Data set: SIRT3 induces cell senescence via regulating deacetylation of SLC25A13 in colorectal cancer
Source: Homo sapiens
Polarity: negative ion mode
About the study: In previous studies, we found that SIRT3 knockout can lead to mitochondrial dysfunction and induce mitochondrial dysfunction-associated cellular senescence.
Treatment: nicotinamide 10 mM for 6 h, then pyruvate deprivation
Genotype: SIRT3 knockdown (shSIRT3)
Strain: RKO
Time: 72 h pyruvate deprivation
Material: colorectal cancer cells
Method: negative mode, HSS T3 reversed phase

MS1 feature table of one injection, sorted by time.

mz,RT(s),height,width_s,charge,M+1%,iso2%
200.9638,446,3.7e5,15,-,-,-
299.9179,446,3.1e5,15,-,-,-
326.9020,446,2.5e5,12,-,-,-
275.9173,446,1.8e5,18,-,-,-
96.9678,447,1.2e6,10,-,-,-
258.9148,447,1.1e6,15,-,-,-
375.8419,447,3.5e5,16,1,24,-
148.9373,447,1.8e5,211,-,-,-
404.8444,447,1.6e5,17,-,-,-
100.0022,448,5.4e5,364,-,-,-
289.8893,448,1.6e5,14,-,-,-
260.9151,449,2.7e5,14,-,-,-
275.9050,449,2.2e5,14,-,-,-
420.8397,450,2.0e5,17,-,-,-
179.9347,452,3.1e5,155,-,-,-
171.9088,452,2.3e5,107,-,-,-
129.9739,456,1.7e5,10,-,-,-
196.8929,459,3.6e5,16,-,-,-
146.0441,460,3.7e5,16,-,-,-
112.0498,460,1.9e5,126,-,-,-
96.9677,461,1.9e6,4,-,-,-
78.9572,461,7.9e5,31,-,-,-
134.0454,462,1.9e6,10,-,-,-
96.9678,466,1.9e6,10,-,-,-
103.9184,466,1.7e6,20,-,-,-
146.9216,466,2.6e5,150,-,-,-
199.8979,466,1.8e5,98,-,-,-
134.0454,467,1.9e6,5,-,-,-
197.9008,467,5.0e5,29,-,-,-
101.0226,468,1.9e6,6,-,-,-
101.0226,472,2.1e6,174,-,-,-
209.8324,472,2.7e5,13,-,-,-
187.8718,472,1.6e5,13,-,-,-
134.0454,473,2.1e6,7,-,-,-
229.9359,473,2.4e5,13,-,-,-
96.9678,476,1.7e6,5,-,-,-
187.8594,476,1.4e6,19,-,-,-
205.8382,477,9.4e5,13,-,-,-
189.8565,477,9.2e5,29,-,-,-
207.8353,477,8.8e5,13,-,-,-
197.8064,477,7.0e5,12,-,-,-
89.9895,477,6.0e5,178,-,-,-
195.8093,477,5.2e5,13,-,-,-
160.8402,477,4.5e5,13,-,-,-
199.8035,477,3.5e5,13,-,-,-
297.8260,477,3.3e5,29,-,-,-
242.8863,477,2.1e5,19,-,-,-
145.9288,477,2.0e5,19,-,-,-
172.8662,477,1.9e5,13,-,-,-
88.9889,478,2.2e5,13,-,-,-
511.7905,478,1.7e5,28,-,-,-
227.8992,478,1.7e5,13,-,-,-
99.9239,479,4.8e5,154,-,-,-
162.8373,479,3.9e5,19,-,-,-
232.9015,479,3.3e5,20,-,-,-
96.9677,480,1.5e6,8,-,-,-
141.8662,480,2.4e5,26,-,-,-
170.8691,480,2.2e5,29,-,-,-
352.8525,481,8.4e5,12,-,-,-
215.8671,481,8.4e5,13,-,-,-
217.8642,481,5.2e5,19,-,-,-
122.8923,481,4.7e5,29,-,-,-
187.9403,481,4.6e5,241,-,-,-
115.9189,481,4.4e5,243,-,-,-
232.9299,481,4.2e5,20,-,-,-
227.8931,481,3.6e5,13,-,-,-
229.9147,481,2.8e5,30,-,-,-
498.7824,481,2.6e5,13,-,-,-
241.8909,481,2.5e5,13,-,-,-
338.8294,481,1.8e5,19,-,-,-
162.8918,481,1.8e5,13,-,-,-
146.9368,482,1.9e6,6,-,-,-
631.9362,482,7.3e5,5,-,-,-
309.8551,482,5.7e5,13,-,-,-
411.0103,482,3.4e5,11,-,-,-
90.9904,482,2.7e5,20,-,-,-
116.9811,482,2.1e5,8,-,-,-
322.8967,482,1.9e5,12,-,-,-
157.8612,482,1.9e5,13,-,-,-
606.0721,483,1.1e6,8,1,21,-
581.0298,483,3.2e5,11,-,-,-
302.0651,484,4.0e5,8,-,-,-
610.1114,485,2.0e6,3,1,24,-
549.1792,485,1.9e6,3,-,-,-
360.0864,485,1.7e6,3,-,-,-
743.1843,485,1.7e6,7,1,40,-
775.1460,485,1.6e6,3,-,-,-
116.0335,485,1.6e6,274,-,-,-
642.0827,485,1.4e6,4,1,29,-
346.0542,485,1.3e6,3,-,-,-
645.1401,485,1.3e6,3,-,-,-
271.0671,485,1.1e6,3,-,-,-
337.0431,485,1.1e6,6,-,-,-
373.0624,485,1.1e6,4,-,-,-
305.0457,485,1.0e6,5,-,-,-
243.0611,485,8.8e5,4,-,-,-
298.0690,485,8.7e5,3,-,-,-
373.0816,485,8.4e5,3,-,-,-
298.0775,485,8.3e5,3,-,-,-
773.1940,485,8.3e5,3,-,-,-
321.0479,485,8.2e5,5,-,-,-
707.1627,485,7.9e5,3,-,-,-
130.0491,485,7.8e5,273,-,-,-
338.0651,485,7.5e5,4,-,-,-
299.0621,485,7.4e5,4,-,-,-
651.0938,485,7.4e5,3,-,-,-
683.1626,485,7.2e5,3,-,-,-
191.0182,485,7.2e5,4,-,-,-
483.2192,485,6.9e5,3,-,-,-
113.0226,485,6.5e5,141,-,-,-
265.0565,485,6.4e5,3,-,-,-
380.0599,485,6.2e5,4,-,-,-
653.1528,485,6.2e5,3,-,-,-
210.9998,485,6.1e5,3,-,-,-
289.0667,485,6.1e5,6,-,-,-
477.1642,485,5.9e5,3,-,-,-
549.0856,485,5.5e5,4,-,-,-
372.1146,485,5.5e5,3,-,-,-
329.0835,485,5.5e5,4,-,-,-
628.0677,485,5.3e5,5,-,-,-
627.1200,485,5.2e5,3,-,-,-
589.0706,485,4.1e5,3,-,-,-
119.0331,485,3.8e5,161,-,-,-
386.0937,485,3.6e5,3,-,-,-
256.0566,485,3.4e5,3,-,-,-
304.0600,485,3.1e5,9,-,-,-
418.0912,485,2.7e5,7,-,-,-
364.0538,485,2.7e5,5,-,-,-
668.0731,485,2.5e5,5,-,-,-
313.0778,486,2.1e6,3,-,-,-
367.0993,486,1.6e6,4,-,-,-
376.0650,486,1.6e6,3,-,-,-
664.1156,486,1.6e6,4,1,25,-
463.0795,486,1.6e6,5,-,-,-
352.0885,486,1.4e6,4,-,-,-
363.0336,486,1.4e6,3,-,-,-
613.1582,486,1.4e6,3,-,-,-
628.1694,486,1.4e6,3,-,-,-
497.1000,486,1.4e6,3,-,-,-
433.1381,486,1.3e6,3,-,-,-
479.0895,486,1.2e6,4,-,-,-
615.1182,486,1.1e6,3,-,-,-
467.0894,486,1.1e6,3,-,-,-
740.1846,486,1.0e6,3,-,-,-
91.0018,486,9.6e5,6,-,-,-
320.0570,486,8.9e5,4,-,-,-
464.0964,486,8.6e5,3,-,-,-
729.2675,486,8.2e5,3,-,-,-
588.1371,486,8.0e5,3,-,-,-
462.0654,486,6.6e5,4,-,-,-
365.0487,486,6.4e5,3,-,-,-
507.1379,486,6.4e5,3,-,-,-
604.1391,486,5.3e5,3,-,-,-
571.1289,486,5.2e5,3,-,-,-
178.0718,486,5.1e5,4,-,-,-
177.0389,486,4.9e5,140,-,-,-
407.9998,486,4.9e5,3,-,-,-
284.0641,486,4.6e5,3,-,-,-
147.0281,486,4.4e5,7,-,-,-
133.0133,486,4.2e5,8,-,-,-
382.0732,486,4.1e5,3,-,-,-
415.0028,486,3.8e5,3,-,-,-
357.1036,486,3.4e5,3,-,-,-
511.1150,486,3.4e5,5,-,-,-
272.0880,486,3.3e5,7,-,-,-
358.0885,486,3.1e5,5,-,-,-
579.1891,487,1.8e6,3,-,-,-
413.0022,487,1.7e6,4,-,-,-
566.1217,487,1.6e6,4,-,-,-
665.1530,487,1.4e6,4,1,34,19
459.1178,487,1.4e6,3,-,-,-
554.1385,487,1.3e6,3,-,-,-
342.1041,487,1.2e6,4,-,-,-
191.0810,487,9.8e5,4,-,-,-
411.9942,487,9.6e5,3,-,-,-
427.0051,487,8.9e5,3,-,-,-
428.0129,487,8.4e5,4,-,-,-
341.0378,487,8.4e5,3,-,-,-
530.0832,487,8.3e5,3,-,-,-
235.0448,487,7.9e5,3,-,-,-
342.0932,487,7.6e5,4,-,-,-
335.0597,487,7.6e5,6,-,-,-
396.0525,487,6.7e5,3,-,-,-
349.0249,487,6.5e5,3,-,-,-
474.1719,487,6.4e5,3,-,-,-
108.0185,487,5.7e5,78,-,-,-
366.9968,487,5.5e5,3,-,-,-
359.0941,487,4.5e5,3,-,-,-
530.1274,487,4.1e5,4,-,-,-
354.1044,487,3.8e5,6,-,-,-
346.0629,487,3.7e5,4,-,-,-
629.0511,487,3.7e5,4,-,-,-
420.1069,487,3.5e5,8,-,-,-
351.0584,487,2.7e5,5,-,-,-
643.0652,487,2.5e5,6,-,-,-
232.0814,488,1.3e6,4,-,-,-
309.1109,488,1.3e6,5,-,-,-
358.1241,488,8.9e5,3,-,-,-
570.1330,488,8.9e5,4,-,-,-
96.8359,488,8.8e5,5,-,-,-
294.0832,488,7.6e5,4,-,-,-
330.1294,488,6.6e5,3,-,-,-
433.5669,488,6.4e5,4,-,-,-
602.1244,488,5.8e5,4,-,-,-
279.0975,488,5.6e5,3,-,-,-
458.1778,488,5.4e5,3,-,-,-
478.1056,488,5.3e5,4,-,-,-
350.0707,488,5.3e5,5,-,-,-
360.1400,488,4.1e5,11,-,-,-
311.0365,488,3.6e5,4,-,-,-
248.0769,488,3.6e5,6,-,-,-
258.0731,488,3.3e5,4,-,-,-
85.0276,488,3.2e5,17,-,-,-
373.1713,488,2.5e5,10,-,-,-
376.0472,489,1.8e6,4,-,-,-
214.0707,489,1.8e6,5,-,-,-
117.0539,489,1.3e6,5,-,-,-
440.5749,489,1.1e6,4,-,-,-
406.0898,489,9.9e5,5,-,-,-
376.1166,489,8.7e5,5,-,-,-
217.1180,489,6.2e5,4,-,-,-
374.1555,489,5.3e5,7,-,-,-
449.1331,489,4.5e5,6,-,-,-
561.5379,489,4.4e5,5,-,-,-
388.1714,489,3.4e5,4,-,-,-
399.1509,489,3.3e5,4,-,-,-
189.0390,489,2.9e5,4,-,-,-
450.1173,489,2.9e5,6,-,-,-
231.0432,489,2.7e5,4,-,-,-
242.0658,489,2.0e5,5,-,-,-
215.1275,489,1.8e5,16,-,-,-
165.0734,490,1.8e6,4,-,-,-
351.0039,490,1.5e6,4,-,-,-
563.1011,490,1.4e6,4,-,-,-
82.9523,490,1.2e6,10,-,-,-
481.1050,490,1.1e6,5,-,-,-
196.0600,490,1.1e6,4,-,-,-
325.0433,490,1.0e6,4,-,-,-
308.9930,490,9.2e5,5,-,-,-
330.0932,490,8.6e5,3,-,-,-
299.9719,490,8.2e5,5,-,-,-
326.0982,490,8.0e5,4,-,-,-
489.1281,490,7.4e5,5,-,-,-
447.2081,490,5.3e5,4,-,-,-
273.0717,490,4.8e5,5,-,-,-
232.0580,490,4.7e5,4,-,-,-
373.1097,490,4.6e5,4,-,-,-
147.0434,490,4.6e5,5,-,-,-
84.9493,490,4.6e5,9,-,-,-
308.0053,490,4.4e5,4,-,-,-
340.9751,490,4.1e5,3,-,-,-
288.0843,490,3.9e5,4,-,-,-
202.0706,490,2.9e5,10,-,-,-
308.1605,490,2.8e5,4,-,-,-
244.1290,490,2.6e5,6,-,-,-
327.0403,490,2.5e5,4,-,-,-
330.1660,490,2.4e5,12,-,-,-
216.0500,490,2.4e5,5,-,-,-
242.0406,490,2.4e5,6,-,-,-
326.1233,491,2.0e6,4,-,-,-
438.0993,491,1.1e6,4,-,-,-
344.1450,491,9.1e5,4,-,-,-
386.0041,491,9.0e5,4,-,-,-
230.0658,491,8.6e5,5,-,-,-
569.1305,491,7.6e5,4,-,-,-
354.9983,491,6.7e5,5,-,-,-
236.0915,491,5.4e5,7,-,-,-
281.1064,491,5.2e5,4,-,-,-
291.1011,491,4.4e5,6,-,-,-
313.9967,491,4.1e5,4,-,-,-
334.1398,491,4.0e5,4,-,-,-
258.1450,491,3.9e5,4,-,-,-
401.1667,491,3.8e5,3,-,-,-
463.0944,491,3.7e5,4,-,-,-
417.1069,491,3.5e5,5,-,-,-
577.1177,491,3.1e5,4,-,-,-
214.0457,491,1.9e5,70,-,-,-
253.0566,491,1.7e5,7,-,-,-
129.0175,492,1.5e6,20,-,-,-
249.0617,492,1.0e6,4,-,-,-
221.0918,492,1.0e6,4,-,-,-
190.0164,492,7.3e5,7,-,-,-
226.0708,492,6.4e5,4,-,-,-
372.1400,492,6.3e5,4,-,-,-
326.0092,492,5.2e5,6,-,-,-
112.0386,492,4.0e5,38,-,-,-
434.1226,492,3.0e5,4,-,-,-
135.0182,492,2.2e5,31,-,-,-
361.0889,492,2.1e5,9,-,-,-
261.0540,493,2.0e6,12,-,-,-
192.0321,493,1.7e6,4,-,-,-
265.0820,493,1.5e6,5,-,-,-
582.1887,493,1.3e6,4,-,-,-
505.1073,493,1.3e6,3,-,-,-
384.0858,493,9.8e5,4,-,-,-
473.1332,493,9.2e5,5,-,-,-
187.1072,493,8.7e5,5,-,-,-
314.1347,493,8.2e5,5,-,-,-
123.0182,493,5.4e5,76,-,-,-
231.1337,493,4.3e5,4,-,-,-
235.1076,493,4.0e5,10,-,-,-
224.0551,493,3.0e5,7,-,-,-
114.0542,493,2.7e5,8,-,-,-
533.1540,493,2.4e5,5,-,-,-
740.0567,493,2.2e5,6,-,-,-
273.1447,493,2.0e5,10,-,-,-
545.1271,494,2.2e6,4,1,22,-
98.0229,494,1.4e6,66,-,-,-
141.0288,494,1.1e6,25,-,-,-
106.0392,494,9.1e5,8,-,-,-
113.0338,494,8.5e5,44,-,-,-
96.0073,494,7.4e5,77,-,-,-
227.0672,494,6.3e5,5,-,-,-
86.0229,494,6.0e5,75,-,-,-
130.0127,494,5.8e5,11,-,-,-
411.1427,494,5.7e5,3,-,-,-
225.0869,494,5.7e5,6,-,-,-
152.0448,494,5.4e5,74,-,-,-
112.0022,494,4.6e5,18,-,-,-
340.1249,494,3.7e5,4,-,-,-
118.0127,494,3.5e5,8,-,-,-
234.0794,494,3.3e5,4,-,-,-
130.0855,494,3.0e5,7,-,-,-
169.0238,494,2.7e5,14,-,-,-
159.0394,494,2.7e5,10,-,-,-
91.0283,494,2.5e5,16,-,-,-
132.0284,494,2.4e5,14,-,-,-
158.0442,494,2.2e5,32,-,-,-
198.0506,494,2.1e5,37,-,-,-
111.0069,494,1.8e5,142,-,-,-
271.0138,494,2.2e6,4,-,-,-
390.1326,494,2.2e6,4,-,-,-
317.0192,494,2.0e6,5,-,-,-
271.0926,494,2.0e6,4,-,-,-
303.1186,494,1.4e6,5,-,-,-
392.1482,494,1.3e6,4,-,-,-
313.0248,494,1.2e6,4,-,-,-
219.0996,494,1.0e6,4,-,-,-
114.0178,494,1.0e6,58,-,-,-
102.0178,494,9.4e5,79,-,-,-
274.0221,494,9.3e5,4,-,-,-
216.0865,494,9.3e5,4,-,-,-
306.9904,494,9.2e5,5,-,-,-
316.0789,494,9.0e5,4,-,-,-
99.0182,494,8.4e5,65,-,-,-
317.0978,494,7.9e5,5,-,-,-
501.1933,494,7.7e5,4,-,-,-
227.1025,494,7.4e5,5,-,-,-
308.0976,494,6.2e5,4,-,-,-
302.9959,494,6.1e5,3,-,-,-
144.0283,494,6.1e5,5,-,-,-
153.0288,494,4.9e5,64,-,-,-
103.0018,494,4.8e5,11,-,-,-
186.0755,494,4.7e5,5,-,-,-
155.0445,494,4.5e5,124,-,-,-
129.0287,494,4.1e5,57,-,-,-
172.0963,494,3.9e5,5,-,-,-
139.0131,494,3.5e5,12,-,-,-
115.0131,494,3.2e5,19,-,-,-
126.0179,494,3.1e5,35,-,-,-
159.0281,494,2.8e5,56,-,-,-
157.0238,494,2.6e5,9,-,-,-
359.1560,494,2.3e5,5,-,-,-
168.0398,494,2.3e5,55,-,-,-
97.0025,494,1.9e5,52,-,-,-
131.0331,495,2.2e6,8,-,-,-
256.0759,495,1.0e6,5,-,-,-
307.9985,495,9.2e5,5,-,-,-
343.9746,495,8.1e5,5,-,-,-
316.1501,495,7.5e5,14,-,-,-
356.1452,495,6.0e5,3,-,-,-
304.0112,495,5.8e5,4,-,-,-
345.9717,495,4.9e5,4,-,-,-
335.0170,495,4.6e5,5,-,-,-
456.1737,495,4.5e5,4,-,-,-
227.1388,495,4.4e5,7,-,-,-
332.1452,495,4.0e5,5,-,-,-
143.0444,495,2.7e5,16,-,-,-
276.0608,495,2.3e5,4,-,-,-
96.9678,496,1.1e6,29,-,-,-
370.9937,496,5.1e5,4,-,-,-
298.1397,496,2.6e5,5,-,-,-
171.0395,496,1.6e5,52,-,-,-
503.1439,497,1.5e6,5,-,-,-
284.1606,497,8.4e5,5,-,-,-
346.1606,497,3.5e5,14,-,-,-
365.1341,497,2.6e5,8,-,-,-
262.0574,497,2.3e5,9,-,-,-
174.0214,498,1.7e6,4,-,-,-
360.0861,498,1.5e6,4,-,-,-
279.0976,498,1.4e6,4,-,-,-
575.1644,498,8.2e5,5,1,22,-
214.0708,498,8.0e5,5,-,-,-
229.1545,498,7.3e5,4,-,-,-
302.1346,498,7.0e5,5,-,-,-
335.1239,498,6.4e5,4,-,-,-
220.0967,498,5.3e5,4,-,-,-
288.0717,498,3.6e5,5,-,-,-
261.0870,498,3.0e5,4,-,-,-
216.1229,498,2.6e5,6,-,-,-
